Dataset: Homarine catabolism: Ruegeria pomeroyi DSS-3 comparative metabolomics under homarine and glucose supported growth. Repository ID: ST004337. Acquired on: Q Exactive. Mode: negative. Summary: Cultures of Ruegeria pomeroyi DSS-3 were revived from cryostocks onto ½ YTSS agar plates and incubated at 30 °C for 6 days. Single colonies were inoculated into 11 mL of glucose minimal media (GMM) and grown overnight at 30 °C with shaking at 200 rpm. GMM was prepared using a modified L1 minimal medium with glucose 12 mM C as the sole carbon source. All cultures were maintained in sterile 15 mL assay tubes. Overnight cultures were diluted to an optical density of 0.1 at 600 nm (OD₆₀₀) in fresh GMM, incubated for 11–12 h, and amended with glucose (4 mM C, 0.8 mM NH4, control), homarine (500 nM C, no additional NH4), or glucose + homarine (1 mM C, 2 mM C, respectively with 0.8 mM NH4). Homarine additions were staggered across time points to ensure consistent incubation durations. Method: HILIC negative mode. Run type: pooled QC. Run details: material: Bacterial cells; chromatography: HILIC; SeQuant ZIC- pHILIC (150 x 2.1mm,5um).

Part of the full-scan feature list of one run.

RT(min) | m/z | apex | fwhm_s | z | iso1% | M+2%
23.38 | 80.012 | 6.8e4 | 11 | - | - | -
23.38 | 184.072 | 6.6e4 | 14 | - | - | -
23.38 | 241.084 | 6.5e4 | 33 | - | - | -
23.38 | 215.068 | 6.1e4 | 8 | - | - | -
23.38 | 187.073 | 4.4e4 | 7 | - | - | -
23.40 | 144.056 | 2.1e5 | 85 | - | - | -
23.40 | 134.071 | 1.7e5 | 60 | - | - | -
23.40 | 198.078 | 1.3e5 | 25 | - | - | -
23.40 | 174.078 | 8.8e4 | 9 | - | - | -
23.40 | 256.890 | 8.2e4 | 28 | - | - | -
23.40 | 156.056 | 7.3e4 | 30 | - | - | -
23.40 | 159.040 | 5.4e4 | 5 | - | - | -
23.40 | 234.099 | 5.2e4 | 6 | - | - | -
23.40 | 149.071 | 4.5e4 | 7 | - | - | -
23.41 | 74.993 | 3.6e5 | 110 | - | - | -
23.41 | 61.017 | 2.1e5 | 6 | - | - | -
23.41 | 213.074 | 1.0e5 | 7 | - | - | -
23.41 | 233.068 | 7.9e4 | 10 | - | - | -
23.41 | 164.938 | 7.3e4 | 31 | - | - | -
23.41 | 147.019 | 6.0e4 | 33 | - | - | -
23.41 | 206.057 | 5.3e4 | 6 | - | - | -
23.43 | 96.968 | 2.0e5 | 77 | - | - | -
23.43 | 246.930 | 6.4e4 | 6 | - | - | -
23.44 | 61.009 | 9.9e4 | 24 | - | - | -
23.44 | 68.994 | 8.8e4 | 44 | - | - | -
23.44 | 250.948 | 8.7e4 | 73 | - | - | -
23.44 | 169.051 | 7.1e4 | 16 | - | - | -
23.44 | 195.088 | 5.9e4 | 8 | - | - | -
23.44 | 146.046 | 5.9e4 | 9 | - | - | -
23.47 | 112.027 | 5.9e4 | 12 | - | - | -
23.47 | 242.104 | 5.0e4 | 7 | - | - | -
23.49 | 191.093 | 1.1e5 | 58 | - | - | -
23.49 | 114.030 | 5.2e4 | 6 | - | - | -
23.49 | 163.070 | 4.8e4 | 12 | - | - | -
23.49 | 214.933 | 3.8e4 | 5 | - | - | -
23.51 | 172.062 | 1.9e5 | 63 | - | - | -
23.51 | 164.057 | 1.1e5 | 18 | - | - | -
23.51 | 216.052 | 6.3e4 | 11 | - | - | -
23.52 | 161.082 | 1.1e5 | 68 | - | - | -
23.52 | 204.077 | 7.7e4 | 11 | - | - | -
